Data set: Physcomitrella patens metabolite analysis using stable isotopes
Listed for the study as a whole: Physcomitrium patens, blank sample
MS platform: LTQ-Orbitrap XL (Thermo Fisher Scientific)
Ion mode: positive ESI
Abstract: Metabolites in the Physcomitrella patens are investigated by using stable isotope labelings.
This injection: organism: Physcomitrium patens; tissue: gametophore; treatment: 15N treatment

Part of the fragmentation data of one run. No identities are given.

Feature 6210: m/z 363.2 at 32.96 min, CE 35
strong (>30%): 308.1 274.2 273.2
medium (5-30%): 346.3 307.0 258.2 240.2
weak (<5%): 257.4 239.0

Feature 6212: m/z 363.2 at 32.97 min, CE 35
strong (>30%): 307.1 273.2
medium (5-30%): 257.1 239.2
weak (<5%): 306.2 272.1

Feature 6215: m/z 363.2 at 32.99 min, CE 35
strong (>30%): 308.1 307.0 274.3 273.2
medium (5-30%): 346.4 258.2 240.1
weak (<5%): 328.0 239.1

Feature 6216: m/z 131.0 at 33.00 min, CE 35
strong (>30%): 85.0
medium (5-30%): 110.0
weak (<5%): 113.0 103.0 84.1

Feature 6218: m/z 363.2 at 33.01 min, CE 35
strong (>30%): 307.0 273.2
medium (5-30%): 345.1 272.2 257.1 239.2
weak (<5%): 274.3 231.1

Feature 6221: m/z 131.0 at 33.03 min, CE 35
strong (>30%): 85.0
medium (5-30%): 84.1
weak (<5%): 113.0 110.1 103.0

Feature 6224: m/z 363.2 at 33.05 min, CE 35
strong (>30%): 307.0 273.1
medium (5-30%): 345.2 257.1 239.2
weak (<5%): 308.1 274.2

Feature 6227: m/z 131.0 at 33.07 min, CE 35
strong (>30%): 85.0
weak (<5%): 113.1 110.1 103.0

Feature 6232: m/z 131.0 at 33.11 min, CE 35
strong (>30%): 85.0
weak (<5%): 113.0 110.0 103.1

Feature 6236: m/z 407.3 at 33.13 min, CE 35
strong (>30%): 397.2 390.3 389.3 388.6 371.2 351.2 315.3 287.2 286.3 263.3 227.3 221.1 209.3 199.0
medium (5-30%): 333.1 225.0 207.2 171.2

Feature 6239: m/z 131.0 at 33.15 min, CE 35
strong (>30%): 85.1
medium (5-30%): 110.0
weak (<5%): 113.1 103.0 84.2

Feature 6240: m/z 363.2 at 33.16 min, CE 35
strong (>30%): 307.1 273.2
medium (5-30%): 345.1 327.0 309.4 303.3 257.2 239.1
weak (<5%): 305.4 115.2

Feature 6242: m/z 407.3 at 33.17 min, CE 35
strong (>30%): 397.2 390.2 389.3 351.2 315.2 287.2 286.2 263.2 221.1 209.2 199.3 171.2 165.2
medium (5-30%): 388.6 227.3 203.2 181.2 157.1

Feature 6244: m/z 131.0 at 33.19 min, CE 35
strong (>30%): 85.0
weak (<5%): 113.1 110.0 84.2

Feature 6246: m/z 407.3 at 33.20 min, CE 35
strong (>30%): 390.3 287.2
medium (5-30%): 399.0 372.4 334.4 316.3 315.2 288.3 286.3 264.3 228.2 226.2 222.2 221.2 210.4 209.2 200.2 181.3

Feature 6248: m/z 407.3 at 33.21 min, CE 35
strong (>30%): 397.2 390.4 389.2 315.2 287.2 286.2 221.1 209.2 199.3
medium (5-30%): 371.2 351.2 333.1 285.4 263.1 207.3 203.2 171.2 157.2

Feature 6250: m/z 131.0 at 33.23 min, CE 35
strong (>30%): 85.0
weak (<5%): 113.0 110.0 103.1

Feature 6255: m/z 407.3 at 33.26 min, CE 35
strong (>30%): 389.2 351.1 315.3 287.3 286.2 221.1 199.2
medium (5-30%): 397.8 333.3 285.3 263.2 227.3 209.3 207.2 203.1 189.3 181.2 171.2

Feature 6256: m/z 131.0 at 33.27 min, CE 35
strong (>30%): 85.0
weak (<5%): 113.1 110.2 103.1 84.2

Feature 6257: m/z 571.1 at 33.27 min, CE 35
strong (>30%): 445.1 419.1
medium (5-30%): 571.2 553.0 511.1 446.2 420.2 393.2 287.1
weak (<5%): 554.2 543.3 497.0 417.3 405.3

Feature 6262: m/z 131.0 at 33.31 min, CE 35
strong (>30%): 85.0
weak (<5%): 113.0 110.1 103.0 84.0

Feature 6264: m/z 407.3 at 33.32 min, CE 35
strong (>30%): 389.2
medium (5-30%): 385.3 379.2 361.3 351.2 333.2 323.1 315.2 287.3 286.2 263.3 227.3 221.2 209.3 207.2 199.2 197.1 171.1

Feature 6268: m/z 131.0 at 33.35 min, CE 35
strong (>30%): 85.0
weak (<5%): 113.0 110.1 103.1

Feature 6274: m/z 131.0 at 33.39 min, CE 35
strong (>30%): 85.0
medium (5-30%): 110.1
weak (<5%): 103.0

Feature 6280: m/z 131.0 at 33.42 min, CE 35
strong (>30%): 85.0
weak (<5%): 113.1 109.9 103.1

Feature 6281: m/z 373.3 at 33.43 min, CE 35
strong (>30%): 355.4
medium (5-30%): 337.4

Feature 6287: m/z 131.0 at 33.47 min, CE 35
strong (>30%): 85.0
medium (5-30%): 110.1
weak (<5%): 119.0 113.0 103.1 84.1

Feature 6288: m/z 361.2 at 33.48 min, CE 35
strong (>30%): 305.1 230.1
medium (5-30%): 343.1 271.2 229.3
weak (<5%): 211.0

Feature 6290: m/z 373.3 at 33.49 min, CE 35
strong (>30%): 355.5
medium (5-30%): 356.4 354.7 337.4

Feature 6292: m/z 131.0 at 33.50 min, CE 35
strong (>30%): 85.0
medium (5-30%): 110.1
weak (<5%): 113.1 103.0 84.2

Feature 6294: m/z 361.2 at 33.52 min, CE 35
strong (>30%): 305.1
medium (5-30%): 343.0 271.0 230.2 229.2
weak (<5%): 351.9 301.3 257.1 183.2

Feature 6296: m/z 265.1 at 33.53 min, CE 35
strong (>30%): 149.1 122.1
medium (5-30%): 247.1 150.1 144.1
weak (<5%): 248.2 207.1 123.1

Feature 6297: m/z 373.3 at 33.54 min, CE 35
strong (>30%): 355.4
medium (5-30%): 337.3
weak (<5%): 314.3

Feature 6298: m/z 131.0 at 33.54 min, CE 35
strong (>30%): 85.0
weak (<5%): 113.1 110.0

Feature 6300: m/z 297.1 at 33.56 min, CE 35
strong (>30%): 281.1
medium (5-30%): 279.1

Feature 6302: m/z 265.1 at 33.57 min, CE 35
strong (>30%): 149.1 122.1
medium (5-30%): 248.2 247.1 150.1 144.1
weak (<5%): 246.2 234.2 123.1

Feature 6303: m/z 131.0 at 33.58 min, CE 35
strong (>30%): 85.0
weak (<5%): 113.2 110.1

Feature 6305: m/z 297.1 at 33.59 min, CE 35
strong (>30%): 281.1
medium (5-30%): 279.1

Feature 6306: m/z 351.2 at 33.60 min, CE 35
strong (>30%): 333.1
medium (5-30%): 315.0 277.2 259.2 241.3 216.9 204.9 187.1 175.1 147.1 101.0
weak (<5%): 341.8 305.5 304.7 293.1 291.3 213.2 184.0

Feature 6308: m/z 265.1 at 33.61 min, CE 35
strong (>30%): 149.1
medium (5-30%): 247.2 150.1 144.0 122.0
weak (<5%): 248.2 234.2 123.1

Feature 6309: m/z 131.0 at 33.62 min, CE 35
strong (>30%): 85.0
medium (5-30%): 110.1
weak (<5%): 113.0 84.2

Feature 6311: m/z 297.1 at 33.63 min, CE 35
strong (>30%): 281.1
medium (5-30%): 279.3

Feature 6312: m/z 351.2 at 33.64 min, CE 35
strong (>30%): 333.2 259.4
medium (5-30%): 342.0 332.5 323.3 315.0 305.2 277.2 241.1 231.3 217.1 205.1 187.1 175.2 161.2 147.2
weak (<5%): 275.3 213.3

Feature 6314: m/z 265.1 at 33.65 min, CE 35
strong (>30%): 149.1 122.1
medium (5-30%): 248.2 247.2 150.1 144.1
weak (<5%): 234.1 223.1 207.1 123.2

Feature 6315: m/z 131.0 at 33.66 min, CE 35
strong (>30%): 85.0
weak (<5%): 113.1 110.0 103.0

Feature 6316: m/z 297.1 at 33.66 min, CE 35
strong (>30%): 281.1
medium (5-30%): 279.3

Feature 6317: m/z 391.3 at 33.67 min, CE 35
strong (>30%): 373.2 279.0 149.0
medium (5-30%): 376.4 355.3 299.2 260.4 166.9
weak (<5%): 345.2 298.3 261.3 259.3

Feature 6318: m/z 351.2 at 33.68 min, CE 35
strong (>30%): 333.3 332.7 259.3 241.3
medium (5-30%): 314.9 305.2 293.2 290.8 277.3 261.2 231.2 217.1 205.1 187.1 175.2 161.1 147.1 101.2

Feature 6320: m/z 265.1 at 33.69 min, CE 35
strong (>30%): 149.1 122.0
medium (5-30%): 247.2 234.2 150.2 144.0
weak (<5%): 248.3 123.1

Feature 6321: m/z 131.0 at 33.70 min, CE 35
strong (>30%): 85.0
weak (<5%): 113.0 110.0 103.0 84.1

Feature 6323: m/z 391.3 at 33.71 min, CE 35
strong (>30%): 279.0 149.0
medium (5-30%): 376.4 373.1 355.4 299.3 260.5 167.0
weak (<5%): 382.1 374.1 369.0 360.5 346.3 345.3 342.4 298.6 259.3

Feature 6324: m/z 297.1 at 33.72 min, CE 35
strong (>30%): 281.0
medium (5-30%): 279.2

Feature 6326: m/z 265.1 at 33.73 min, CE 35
strong (>30%): 149.1 122.1
medium (5-30%): 248.0 247.2 150.1 144.1
weak (<5%): 246.2 234.1 207.1 123.1

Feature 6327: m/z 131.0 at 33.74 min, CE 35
strong (>30%): 85.0
weak (<5%): 113.0 110.1 103.1 84.2

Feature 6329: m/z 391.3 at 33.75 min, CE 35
strong (>30%): 278.9 149.0
medium (5-30%): 382.3 374.2 373.2 299.1 297.0 260.7 259.6 167.0
weak (<5%): 369.5 355.1 345.4 331.3 281.1

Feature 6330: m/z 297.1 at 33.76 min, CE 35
strong (>30%): 281.1
medium (5-30%): 279.2

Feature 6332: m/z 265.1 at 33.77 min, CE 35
strong (>30%): 149.1 122.1
medium (5-30%): 248.1 247.2 150.1 144.0
weak (<5%): 246.1 237.2 234.2 123.1

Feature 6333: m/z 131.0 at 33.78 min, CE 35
strong (>30%): 84.9
weak (<5%): 112.9 110.1 103.0

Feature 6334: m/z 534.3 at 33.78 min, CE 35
strong (>30%): 516.1 358.1 340.1 322.2
medium (5-30%): 517.6 498.4 489.3 477.9 470.8 452.8 443.9 375.9 339.4 256.1 214.1 196.0 184.2
weak (<5%): 363.3

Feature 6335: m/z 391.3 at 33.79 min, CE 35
strong (>30%): 373.2 278.9 149.0
medium (5-30%): 299.0 297.1 260.8 259.9 167.0
weak (<5%): 381.9 376.3 355.1 347.0 345.3 331.3 253.1

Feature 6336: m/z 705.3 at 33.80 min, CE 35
strong (>30%): 581.2 567.1
medium (5-30%): 687.3 555.2 431.4 421.3
weak (<5%): 582.4 445.3 429.2 420.6 297.1

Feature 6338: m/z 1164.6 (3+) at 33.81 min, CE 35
strong (>30%): 1506.6 1505.4
medium (5-30%): 1563.7 1562.9 1497.0 1462.9 1461.8 1404.0 1237.6 1180.4 1152.6 1146.7 1131.5 1130.5 1095.3 1094.4 1037.6 1017.4

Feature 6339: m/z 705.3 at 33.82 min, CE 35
strong (>30%): 581.3 567.3
medium (5-30%): 687.3 580.3 566.6 555.2 431.3 421.1
weak (<5%): 686.5 582.4 445.4 429.1 297.2

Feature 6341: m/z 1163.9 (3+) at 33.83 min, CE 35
strong (>30%): 1505.3 1504.6 1495.8 1151.3
medium (5-30%): 1562.2 1504.0 1496.6 1460.9 1403.2 1293.8 1236.8 1180.0 1152.1 1145.9 1145.3 1130.0 1093.7 1016.3

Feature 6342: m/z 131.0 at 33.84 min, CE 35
strong (>30%): 85.0
weak (<5%): 113.0 110.0

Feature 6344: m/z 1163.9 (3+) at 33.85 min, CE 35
strong (>30%): 1506.2 1505.0
medium (5-30%): 1563.1 1507.5 1498.0 1497.2 1496.4 1462.9 1462.1 1461.3 1403.9 1238.4 1237.7 1152.5 1151.7 1130.8 1095.2 1094.2

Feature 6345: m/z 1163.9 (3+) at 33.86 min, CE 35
strong (>30%): 1505.5 1504.6 1496.3 1495.6 1461.2 1452.6 1151.9
medium (5-30%): 1562.1 1553.1 1506.4 1497.0 1451.5 1403.1 1293.9 1236.9 1145.7 1094.4 1016.0

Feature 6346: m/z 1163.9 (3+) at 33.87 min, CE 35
strong (>30%): 1506.4
medium (5-30%): 1563.3 1497.5 1496.6 1462.4 1404.4 1294.9 1238.2 1237.5 1181.3 1152.6 1131.3 1095.3 1037.8 987.8
weak (<5%): 1146.6 1130.5 463.2

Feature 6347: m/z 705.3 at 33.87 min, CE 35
strong (>30%): 581.3 567.1
medium (5-30%): 687.2 580.4 555.4 554.7 445.2 431.3 421.2
weak (<5%): 686.4 582.3 429.2 420.5 297.3

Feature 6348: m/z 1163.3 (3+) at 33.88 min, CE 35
strong (>30%): 1494.7 1145.5
medium (5-30%): 1552.7 1509.8 1179.9 1144.8 1127.7 1117.5 1095.7 1050.3 1033.6 1015.7 997.5 958.5 952.5 799.4 700.5 655.0

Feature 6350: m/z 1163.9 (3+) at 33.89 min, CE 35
strong (>30%): 1507.1 1506.3 1505.7
medium (5-30%): 1563.6 1562.6 1504.7 1503.6 1497.5 1496.5 1462.4 1461.7 1403.9 1238.4 1237.6 1152.5 1151.7 1130.8 1094.6

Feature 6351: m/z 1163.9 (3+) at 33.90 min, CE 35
strong (>30%): 1505.8 1505.0 1496.0 1151.7
medium (5-30%): 1606.1 1562.1 1504.1 1496.8 1461.1 1452.5 1451.8 1403.7 1402.9 1237.2 1145.8 1130.4 1093.9 1036.2

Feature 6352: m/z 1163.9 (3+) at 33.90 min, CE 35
strong (>30%): 1506.4
medium (5-30%): 1563.2 1505.6 1497.2 1462.3 1404.1 1295.6 1238.7 1237.9 1152.6 1131.0 1095.2 1038.2 1037.5 943.7 463.1
weak (<5%): 1498.1 1181.2

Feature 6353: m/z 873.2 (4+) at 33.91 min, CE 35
strong (>30%): 1041.8 1037.2 1004.2 987.3 943.6 942.7 907.4 906.7 829.8 820.9 794.1 750.4 725.3
medium (5-30%): 1021.0 885.7 700.2 642.9 582.4
